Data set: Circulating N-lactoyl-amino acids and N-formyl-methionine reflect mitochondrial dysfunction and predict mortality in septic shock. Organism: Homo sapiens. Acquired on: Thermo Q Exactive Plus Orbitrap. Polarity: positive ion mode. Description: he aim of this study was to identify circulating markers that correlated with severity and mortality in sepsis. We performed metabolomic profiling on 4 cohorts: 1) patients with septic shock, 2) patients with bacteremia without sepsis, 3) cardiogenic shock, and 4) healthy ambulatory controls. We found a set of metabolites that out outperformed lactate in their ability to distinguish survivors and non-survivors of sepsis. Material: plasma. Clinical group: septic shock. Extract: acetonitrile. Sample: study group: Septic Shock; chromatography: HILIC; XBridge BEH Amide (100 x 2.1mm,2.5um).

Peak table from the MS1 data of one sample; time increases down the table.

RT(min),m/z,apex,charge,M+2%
3.90,360.069,7.0e4,-,-
3.90,98.919,6.8e4,-,-
3.90,254.824,6.5e4,-,-
3.90,112.896,6.0e4,-,-
3.90,189.087,5.9e4,-,-
3.90,718.022,5.6e4,-,-
3.90,317.248,5.3e4,-,-
3.90,164.092,4.8e4,-,-
3.90,341.009,4.8e4,-,-
3.90,138.066,4.5e4,-,-
3.90,720.019,4.4e4,-,-
3.92,431.181,3.9e5,1,-
3.92,263.103,3.7e5,1,-
3.92,134.027,2.7e5,-,-
3.92,287.100,2.3e5,-,-
3.92,186.113,2.1e5,-,-
3.92,171.063,1.4e5,-,-
3.92,608.274,1.4e5,-,-
3.92,196.865,9.7e4,-,-
3.92,88.022,8.7e4,-,-
3.92,219.084,8.5e4,-,-
3.92,291.119,7.5e4,-,-
3.92,256.074,7.3e4,-,-
3.92,140.904,5.6e4,-,-
3.94,228.033,2.1e5,-,-
3.94,285.085,1.4e5,-,-
3.94,135.055,1.1e5,-,-
3.94,313.101,1.0e5,-,-
3.94,436.252,9.0e4,-,-
3.94,571.249,6.1e4,-,-
3.96,189.074,4.1e5,1,-
3.96,174.113,2.4e5,-,-
3.96,158.118,1.8e5,-,-
3.96,384.063,1.4e5,-,-
3.96,183.069,1.2e5,-,-
3.96,300.181,9.9e4,-,-
3.96,416.593,8.9e4,-,-
3.96,501.263,7.0e4,-,-
3.96,136.048,6.9e4,-,-
3.96,374.145,5.5e4,-,-
3.96,174.998,4.9e4,-,-
3.96,224.128,4.6e4,-,-
3.96,207.102,4.5e4,-,-
3.98,199.001,5.9e5,1,-
3.98,160.133,5.4e5,-,-
3.98,474.322,5.2e5,1,-
3.98,238.071,9.6e4,-,-
3.98,281.113,7.9e4,-,-
3.98,158.027,6.5e4,-,-
3.98,205.051,6.4e4,-,-
3.98,196.095,6.0e4,-,-
3.98,128.933,5.1e4,-,-
3.98,303.095,4.8e4,-,-
4.00,104.992,2.3e5,-,-
4.00,73.076,1.5e5,-,-
4.00,251.128,1.2e5,-,-
4.00,509.290,1.0e5,-,-
4.00,484.093,9.9e4,-,-
4.00,486.089,6.5e4,-,-
4.00,285.131,6.0e4,-,-
4.00,244.079,5.6e4,-,-
4.00,158.154,4.5e4,-,-
4.02,244.154,2.6e5,-,-
4.05,87.055,7.3e5,-,-
4.05,503.384,3.9e5,1,-
4.05,307.020,1.7e5,-,-
4.05,525.330,1.6e5,1,-
4.05,265.035,1.4e5,-,-
4.05,138.055,1.3e5,-,-
4.05,255.055,8.6e4,-,-
4.05,522.154,7.5e4,-,-
4.05,309.017,6.4e4,-,-
4.05,159.970,4.8e4,-,-
4.05,139.988,4.6e4,-,-
4.07,159.092,9.9e5,-,-
4.07,146.060,6.8e5,1,-
4.07,409.187,3.3e5,-,-
4.07,132.081,3.3e5,-,-
4.07,333.078,3.1e5,-,-
4.07,560.306,3.0e5,-,-
4.07,176.038,3.0e5,-,-
4.07,390.121,2.5e5,-,-
4.07,507.273,2.3e5,-,-
4.07,130.065,2.1e5,-,-
4.07,206.095,1.9e5,-,-
4.07,492.143,1.9e5,-,-
4.07,380.256,1.6e5,-,-
4.07,212.103,1.6e5,-,-
4.07,707.469,1.3e5,-,-
4.07,157.076,1.3e5,-,-
4.07,463.085,1.3e5,-,-
4.07,170.060,1.2e5,-,-
4.07,462.197,1.1e5,-,-
4.07,467.153,9.2e4,-,-
4.07,349.052,7.4e4,-,-
4.07,395.195,7.0e4,-,-
4.07,143.073,6.8e4,-,-
4.07,115.054,5.3e4,-,-
4.09,526.301,8.4e5,1,-
4.09,107.049,7.3e5,1,-
4.09,91.054,4.4e5,-,-
4.09,624.268,2.9e5,-,-
4.09,291.031,2.9e5,-,-
4.09,531.256,2.9e5,-,-
4.09,166.158,2.1e5,-,-
4.09,565.261,1.5e5,-,-
4.09,307.115,1.3e5,-,-
4.09,651.205,1.2e5,-,-
4.09,117.057,1.2e5,-,-
4.09,120.125,1.1e5,-,-
4.09,98.096,1.1e5,-,-
4.09,156.102,1.0e5,-,-
4.09,436.122,1.0e5,-,-
4.09,358.115,9.2e4,-,-
4.09,239.064,9.0e4,-,-
4.09,273.065,7.9e4,-,-
4.09,427.159,7.5e4,-,-
4.09,431.167,7.2e4,-,-
4.09,290.035,6.6e4,-,-
4.09,353.171,6.2e4,-,-
4.10,144.102,1.1e6,1,-
4.10,144.081,5.5e5,-,-
4.10,359.112,3.6e5,-,-
4.10,77.038,2.9e5,-,-
4.10,281.031,2.7e5,-,-
4.10,229.155,2.6e5,-,-
4.10,119.073,1.2e5,-,-
4.10,375.086,1.2e5,-,-
4.10,105.070,1.1e5,-,-
4.10,282.027,1.0e5,-,-
4.10,303.170,1.0e5,-,-
4.10,408.180,6.4e4,-,-
4.10,117.066,4.5e4,-,-
4.12,94.065,8.5e5,-,-
4.12,91.054,7.8e5,1,-
4.12,175.079,7.5e5,-,-
4.12,167.084,6.7e5,-,-
4.12,136.076,6.4e5,-,-
4.12,247.048,5.5e5,-,-
4.12,190.086,5.4e5,-,-
4.12,397.111,2.9e5,-,-
4.12,207.113,2.8e5,-,-
4.12,198.062,2.6e5,-,-
4.12,93.070,2.3e5,-,-
4.12,428.172,2.1e5,-,-
4.12,285.075,2.0e5,-,-
4.12,176.128,1.9e5,-,-
4.12,301.049,1.7e5,-,-
4.12,148.076,1.6e5,-,-
4.12,115.075,1.5e5,-,-
4.12,102.046,1.5e5,-,-
4.12,226.024,1.4e5,-,-
4.12,74.071,1.3e5,-,-
4.12,220.044,1.2e5,-,-
4.12,98.060,1.2e5,-,-
4.12,204.042,1.1e5,-,-
4.12,283.072,1.1e5,-,-
4.12,758.569,1.1e5,-,-
4.12,74.024,1.1e5,-,-
4.12,104.062,1.0e5,-,-
4.12,385.219,1.0e5,-,-
4.12,335.131,1.0e5,-,-
4.12,561.389,1.0e5,-,-
4.12,314.148,9.9e4,-,-
4.12,427.207,9.8e4,-,-
4.12,126.012,8.6e4,-,-
4.12,455.069,8.4e4,-,-
4.12,304.166,8.1e4,-,-
4.12,409.066,8.0e4,-,-
4.12,183.102,7.6e4,-,-
4.12,236.030,6.8e4,-,-
4.12,609.327,6.4e4,-,-
4.12,288.087,6.4e4,-,-
4.12,287.160,6.4e4,-,-
4.12,143.082,5.7e4,-,-
4.12,257.155,5.5e4,-,-
4.12,284.079,5.4e4,-,-
4.12,479.201,5.4e4,-,-
4.12,147.113,5.3e4,-,-
4.12,172.133,5.2e4,-,-
4.12,312.155,5.2e4,-,-
4.12,457.161,4.9e4,-,-
4.12,263.056,4.8e4,-,-
4.12,307.057,4.4e4,-,-
4.14,253.056,5.1e5,1,-
4.14,261.095,5.1e5,-,-
4.14,319.069,3.8e5,-,-
4.14,593.333,3.3e5,1,-
4.14,85.028,3.0e5,-,-
4.14,203.053,2.9e5,-,-
4.14,234.167,2.8e5,-,-
4.14,502.117,2.7e5,-,-
4.14,275.124,2.7e5,-,-
4.14,305.163,2.6e5,-,-
4.14,86.060,2.5e5,-,-
4.14,359.124,2.2e5,1,-
4.14,183.076,1.9e5,-,-
4.14,477.213,1.8e5,-,-
4.14,163.086,1.7e5,-,-
4.14,430.161,1.7e5,-,-
